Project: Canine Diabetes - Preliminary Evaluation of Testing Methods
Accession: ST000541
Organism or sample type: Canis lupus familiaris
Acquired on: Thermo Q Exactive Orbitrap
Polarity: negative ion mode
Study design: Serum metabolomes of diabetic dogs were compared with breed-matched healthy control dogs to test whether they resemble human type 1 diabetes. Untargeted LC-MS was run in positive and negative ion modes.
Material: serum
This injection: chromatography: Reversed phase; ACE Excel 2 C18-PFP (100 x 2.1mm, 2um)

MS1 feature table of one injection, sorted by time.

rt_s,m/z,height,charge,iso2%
4,148.9188,1.8e5,-,-
4,396.8913,1.7e5,-,-
4,320.8882,1.4e5,-,-
4,123.0565,9.9e4,-,-
4,102.9333,9.2e4,-,-
4,141.9239,7.8e4,-,-
4,150.0670,7.0e4,-,-
4,310.8634,6.4e4,-,-
4,136.8949,5.4e4,-,-
4,256.9206,5.2e4,-,-
4,145.9313,5.0e4,-,-
4,277.0116,4.7e4,-,-
4,90.9332,4.3e4,-,-
4,138.8907,4.1e4,-,-
4,104.9289,3.9e4,-,-
4,143.9390,5.0e5,-,-
4,136.8629,3.1e5,-,-
4,178.9777,2.9e5,-,-
4,310.9311,2.7e5,-,-
4,188.9332,2.6e5,-,-
4,189.9311,2.1e5,-,-
4,240.9109,2.1e5,-,-
4,139.8971,1.7e5,-,-
4,121.0293,1.7e5,-,-
4,378.9184,1.6e5,-,-
4,177.9000,1.6e5,-,-
4,143.9237,1.5e5,-,-
4,308.8637,1.4e5,-,-
4,128.9597,1.4e5,-,-
4,113.9808,1.3e5,-,-
4,255.9162,1.3e5,-,-
4,141.8947,1.3e5,-,-
4,140.9862,1.2e5,-,-
4,150.9828,1.2e5,-,-
4,137.0243,1.1e5,-,-
4,133.9103,1.1e5,-,-
4,154.9743,9.0e4,-,-
4,213.0552,8.9e4,-,-
4,145.9418,8.2e4,-,-
4,207.9312,8.0e4,-,-
4,388.8760,7.4e4,-,-
4,264.9342,7.1e4,-,-
4,446.9053,6.9e4,-,-
4,167.8712,6.6e4,-,-
4,140.9394,6.3e4,-,-
4,186.9320,6.0e4,-,-
4,299.9192,5.9e4,-,-
4,300.9029,5.4e4,-,-
4,145.9189,5.3e4,-,-
4,376.8514,5.2e4,-,-
4,185.9337,5.2e4,-,-
4,323.9031,4.6e4,-,-
4,377.0052,4.2e4,-,-
5,125.0357,3.9e5,-,-
5,136.0517,3.5e5,-,-
5,107.0250,3.5e5,-,-
5,111.0200,3.4e5,-,-
5,152.9785,2.6e5,-,-
5,152.0466,2.3e5,-,-
5,123.0201,2.3e5,-,-
5,216.8536,2.2e5,-,-
5,140.0467,2.2e5,-,-
5,148.0517,2.1e5,-,-
5,164.9570,1.9e5,-,-
5,137.0357,1.9e5,-,-
5,231.9316,1.7e5,-,-
5,127.0514,1.5e5,-,-
5,95.0248,1.4e5,-,-
5,119.0251,1.4e5,-,-
5,116.0353,1.3e5,-,-
5,97.0404,9.8e4,-,-
5,82.0294,7.6e4,-,-
5,128.0354,7.2e4,-,-
5,91.0298,6.1e4,-,-
5,238.8357,5.3e4,-,-
5,217.8537,4.6e4,-,-
5,121.0044,4.1e4,-,-
5,130.0146,5.1e5,-,-
5,103.0035,3.6e5,-,-
5,114.0196,2.0e5,-,-
5,124.0278,1.9e5,-,-
5,75.0082,1.3e5,-,-
5,155.9915,1.2e5,-,-
5,157.0254,1.1e5,-,-
5,86.0244,7.8e4,-,-
5,232.9027,3.5e5,-,-
5,188.9129,3.4e5,-,-
5,199.9812,1.1e5,-,-
5,344.8799,8.5e4,-,-
5,160.9179,7.5e4,-,-
5,229.9159,6.2e4,-,-
5,227.9004,5.3e4,-,-
5,231.9185,3.8e4,-,-
5,317.8961,3.3e4,-,-
5,178.8840,1.7e5,-,-
5,232.9145,6.6e4,-,-
6,185.9131,1.2e5,-,-
6,231.8947,3.4e4,-,-
6,115.0513,3.2e4,-,-
6,154.8984,4.5e4,-,-
7,197.8079,2.3e5,-,-
7,195.8109,1.7e5,-,-
7,255.8221,7.9e4,-,-
7,180.8810,5.6e4,-,-
7,115.9907,4.2e4,-,-
7,89.0753,3.5e4,-,-
7,154.9282,3.2e4,-,-
8,164.8360,1.7e5,-,-
8,199.8050,9.3e4,-,-
8,82.9714,7.3e4,-,-
8,231.9553,5.7e4,-,-
8,156.8952,4.1e4,-,-
8,158.8467,3.9e4,-,-
8,124.0040,3.3e4,-,-
8,115.0149,5.0e4,-,-
8,186.0021,3.6e4,-,-
9,92.0250,4.3e5,1,-
9,97.0039,5.1e4,-,-
9,137.9808,3.9e4,-,-
10,103.0146,1.6e5,-,-
10,101.0243,3.6e4,-,-
10,189.9992,4.9e4,-,-
11,132.0303,1.9e5,-,-
11,138.0309,1.2e5,-,-
11,132.9699,4.0e4,-,-
11,127.9991,4.0e4,-,-
12,72.9925,4.5e5,-,-
12,92.0066,1.1e5,-,-
12,100.9879,7.9e4,-,-
12,89.0755,6.5e4,-,-
12,211.9812,4.5e4,-,-
12,101.9751,4.2e4,-,-
12,101.0072,4.0e4,-,-
13,153.9468,5.0e4,-,-
13,88.8989,4.3e4,-,-
13,155.9439,3.2e4,-,-
16,322.8979,1.9e5,-,-
17,186.9648,1.3e5,-,-
19,92.0066,1.2e5,-,-
19,148.9546,8.7e4,-,-
20,89.0096,1.6e5,-,-
20,92.9743,4.8e4,-,-
22,96.9693,3.7e5,-,-
22,198.9363,1.7e5,-,-
22,92.0066,1.2e5,-,-
23,90.9920,3.7e5,-,-
23,196.9206,7.8e4,-,-
23,118.9873,4.5e4,-,-
24,112.9990,2.1e5,-,-
24,134.9939,1.5e5,-,-
24,176.9360,7.4e4,-,-
25,88.9651,1.6e5,-,-
25,221.9408,7.1e4,-,-
26,127.0150,6.8e4,-,-
28,133.0143,8.9e4,-,-
29,178.9834,1.8e5,-,-
29,100.9879,1.0e5,-,-
29,246.9704,4.0e4,-,-
30,88.9656,1.8e5,-,-
30,88.9008,4.8e4,-,-
30,208.9468,3.6e4,-,-
31,150.9628,8.3e4,-,-
32,117.9863,1.4e5,-,-
33,88.8992,4.7e4,-,-
34,298.9167,2.6e5,-,-
34,197.8079,1.9e5,-,-
34,195.8109,1.6e5,-,-
34,232.9744,1.2e5,-,-
34,199.8050,9.9e4,-,-
34,204.9795,9.5e4,-,-
34,222.9357,9.2e4,-,-
34,257.8191,7.1e4,-,-
34,205.8396,7.0e4,-,-
34,207.8367,6.8e4,-,-
34,132.9950,6.5e4,-,-
34,314.9194,5.6e4,-,-
34,278.9798,3.2e4,-,-
35,270.9286,4.8e4,-,-
36,164.9272,4.5e5,-,-
36,206.9726,3.7e5,1,-
36,216.9299,2.6e5,-,-
36,132.8679,1.8e5,-,-
36,256.9551,1.7e5,1,-
36,302.8984,1.6e5,-,-
36,166.9243,1.5e5,-,-
36,134.8654,1.5e5,-,-
36,307.9289,1.3e5,-,-
36,288.9364,1.1e5,-,-
36,160.9762,9.9e4,-,-
36,148.9671,7.7e4,-,-
36,130.9836,6.9e4,-,-
36,148.9495,5.8e4,-,-
36,390.8777,5.1e4,-,-
36,230.9553,4.9e4,-,-
36,226.9275,4.8e4,-,-
36,254.9399,4.0e4,-,-
36,266.9449,3.2e4,-,-
37,418.9030,3.0e5,-,-
37,150.9828,2.3e5,-,-
37,284.9176,1.4e5,-,-
37,204.9568,1.2e5,-,-
37,328.9077,7.1e4,-,-
37,330.9248,6.4e4,-,-
37,224.9506,6.2e4,-,-
37,286.9340,6.2e4,-,-
37,136.8629,5.6e4,-,-
37,154.9331,3.6e4,-,-
37,268.9525,5.1e5,-,-
37,228.9600,4.9e5,-,-
37,226.9659,2.6e5,1,-
37,128.9805,2.6e5,-,-
37,178.9573,1.9e5,-,-
37,294.9534,1.8e5,-,-
37,123.9021,1.6e5,-,-
37,340.9364,1.5e5,-,-
37,172.9703,9.1e4,-,-
37,222.9470,8.8e4,-,-
37,244.9276,8.3e4,-,-
37,352.9051,8.0e4,-,-
37,184.9703,7.4e4,-,-
37,211.9812,6.7e4,-,-
37,138.9649,6.0e4,-,-
37,218.9695,4.6e4,-,-
37,250.9423,4.0e4,-,-
37,326.9036,3.6e4,-,-
38,334.9237,4.7e5,-,-
38,114.9361,1.6e5,-,-
38,116.9344,9.8e4,-,-
38,155.9916,7.7e4,-,-
38,140.9806,6.3e4,-,-
38,356.9062,5.8e4,-,-
38,199.9811,5.4e4,-,-
38,129.9758,4.5e4,-,-
39,264.9342,4.0e5,-,-
40,128.9597,3.6e5,-,-
40,236.9161,2.0e5,-,-
40,113.9808,1.4e5,-,-
40,148.9437,1.2e5,-,-
41,213.0856,2.0e5,-,-
42,164.9095,4.8e5,-,-
42,804.4539,4.7e5,-,-
42,156.8778,4.6e5,-,-
42,410.7216,4.5e5,-,-
42,468.6802,4.5e5,-,-
42,288.7690,4.2e5,-,-
42,578.5637,3.9e5,-,-
42,132.8679,2.4e5,-,-
43,228.8138,3.8e5,-,-
44,231.0095,3.8e5,-,-
44,174.0168,2.4e5,-,-
44,391.0655,5.1e5,-,-
44,233.0434,5.0e5,-,-
44,146.0593,2.2e5,-,-
44,115.0400,4.7e5,-,-
44,132.0300,4.6e5,-,-
44,186.9886,4.2e5,-,-
44,185.0031,3.9e5,-,-
44,196.0149,3.7e5,-,-
44,130.0227,1.9e5,-,-
45,381.0848,3.7e5,-,-
45,554.1586,2.3e5,-,-
45,403.0811,2.1e5,-,-
45,86.0003,1.5e5,-,-
45,150.0229,4.0e5,-,-
45,365.0904,2.2e5,-,-
45,409.0795,1.9e5,-,-
45,85.0290,5.2e5,-,-
45,240.0330,5.0e5,-,-
45,111.0086,4.6e5,-,-
45,275.0531,4.0e5,-,-
45,235.0089,3.7e5,-,-
45,401.0921,1.8e5,-,-
45,305.0543,1.8e5,-,-
46,242.0791,5.0e5,-,-
46,118.0271,4.6e5,-,-
46,128.0353,3.8e5,-,-
46,206.0017,2.6e5,-,-
46,73.0288,1.3e5,-,-
46,162.0405,1.3e5,-,-
46,250.0930,4.9e5,-,-
46,294.0692,4.8e5,-,-
46,125.9947,4.3e5,-,-
46,94.9804,4.1e5,-,-
46,294.0513,3.4e5,-,-
46,167.0120,2.9e5,-,-
46,146.8667,2.5e5,-,-
46,144.8697,2.2e5,-,-
46,227.0663,2.0e5,-,-
46,156.8953,4.6e5,-,-
46,221.9974,4.4e5,-,-
46,252.0660,3.4e5,-,-
46,172.0075,3.3e5,-,-
46,170.9963,3.1e5,-,-
46,351.0740,2.5e5,-,-
46,171.0413,2.5e5,-,-
46,300.0398,2.1e5,-,-
46,343.0900,2.0e5,-,-
46,168.9812,1.9e5,-,-
46,190.0723,9.9e4,-,-
47,245.0427,5.0e5,-,-
47,307.1149,4.9e5,-,-
47,333.0590,4.2e5,-,-
47,233.0107,4.0e5,-,-
47,166.0346,3.5e5,-,-
47,138.8753,3.3e5,-,-
47,140.9862,2.9e5,-,-
47,166.0179,2.9e5,-,-
47,117.9863,2.8e5,-,-
47,335.0233,2.3e5,-,-
47,175.0850,2.1e5,-,-
47,435.0437,2.1e5,-,-
47,280.1036,2.1e5,-,-
47,100.9877,1.9e5,-,-
47,313.0411,1.8e5,-,-
47,172.0728,1.6e5,-,-
47,437.0417,1.6e5,-,-
47,140.8725,9.0e4,-,-
48,148.9437,5.1e5,-,-
48,164.8361,3.9e5,-,-
48,154.9188,2.9e5,-,-
48,196.0288,1.1e5,-,-
48,154.9281,9.4e4,-,-
48,237.0148,9.3e4,-,-
48,204.9057,8.8e4,-,-
48,97.0040,4.8e5,-,-
48,225.0250,4.4e5,-,-
48,132.8680,3.0e5,-,-
48,102.0557,3.0e5,-,-
48,156.0294,1.4e5,-,-
48,112.0152,1.4e5,-,-
48,119.9471,1.2e5,-,-
48,111.0198,1.2e5,-,-
48,312.0898,9.4e4,-,-
48,293.0708,8.0e4,-,-
48,213.9849,5.7e4,-,-
49,140.0100,2.1e5,-,-
49,214.0390,1.6e5,-,-
49,128.9806,1.0e5,-,-
49,145.0506,7.7e4,-,-
49,102.0276,6.5e4,-,-
49,118.9518,5.9e4,-,-
49,76.9584,4.9e4,-,-
50,194.1033,4.7e5,-,-
50,184.0745,4.6e5,-,-
50,82.9537,4.1e5,-,-
50,176.0429,3.7e5,-,-
50,189.0880,2.2e5,-,-
50,84.9507,1.4e5,-,-
50,89.0756,9.8e4,-,-
50,310.0776,8.9e4,-,-
50,88.8990,8.0e4,-,-
50,326.0918,7.5e4,-,-
50,285.0824,7.2e4,-,-
50,297.0471,6.6e4,-,-
50,175.0724,6.4e4,-,-
50,132.9464,5.7e4,-,-
51,114.0196,3.4e5,-,-
51,369.0673,2.8e5,1,-
51,273.1206,2.7e5,-,-
51,178.8842,1.9e5,-,-
51,318.9919,1.8e5,-,-
51,162.9774,1.4e5,-,-
51,100.0401,1.2e5,-,-
51,152.9863,1.2e5,-,-
51,173.0075,9.7e4,-,-
51,632.2036,8.9e4,-,-
51,253.0200,8.7e4,-,-
51,290.0549,8.7e4,-,-
51,131.0099,8.0e4,-,-
51,189.9889,7.3e4,-,-
51,340.9737,6.8e4,-,-
51,387.0774,5.7e4,-,-
51,302.9971,5.5e4,-,-
51,210.0077,5.5e4,-,-
51,126.9439,5.4e4,-,-
51,246.9707,5.1e4,-,-
51,286.9551,4.9e4,-,-
51,138.9649,4.6e4,-,-
51,236.0774,4.3e4,-,-
51,290.9671,4.3e4,-,-
51,164.9272,3.6e5,-,-
51,239.0410,2.0e5,-,-
51,127.0514,1.6e5,-,-
51,114.0560,1.5e5,-,-
51,166.9244,1.4e5,-,-
51,181.0715,1.2e5,-,-
51,208.9169,1.1e5,-,-
51,203.0674,1.0e5,-,-
51,304.9818,9.3e4,-,-
51,158.0458,8.8e4,-,-
51,255.0721,8.5e4,-,-
51,136.9323,8.3e4,-,-
51,264.1091,7.2e4,-,-
51,236.9710,7.2e4,-,-
51,249.9572,6.9e4,-,-
51,258.9238,6.7e4,-,-
51,263.9809,5.2e4,-,-
51,261.0225,5.0e4,-,-
51,172.9703,5.0e4,-,-
51,334.9568,4.9e4,-,-
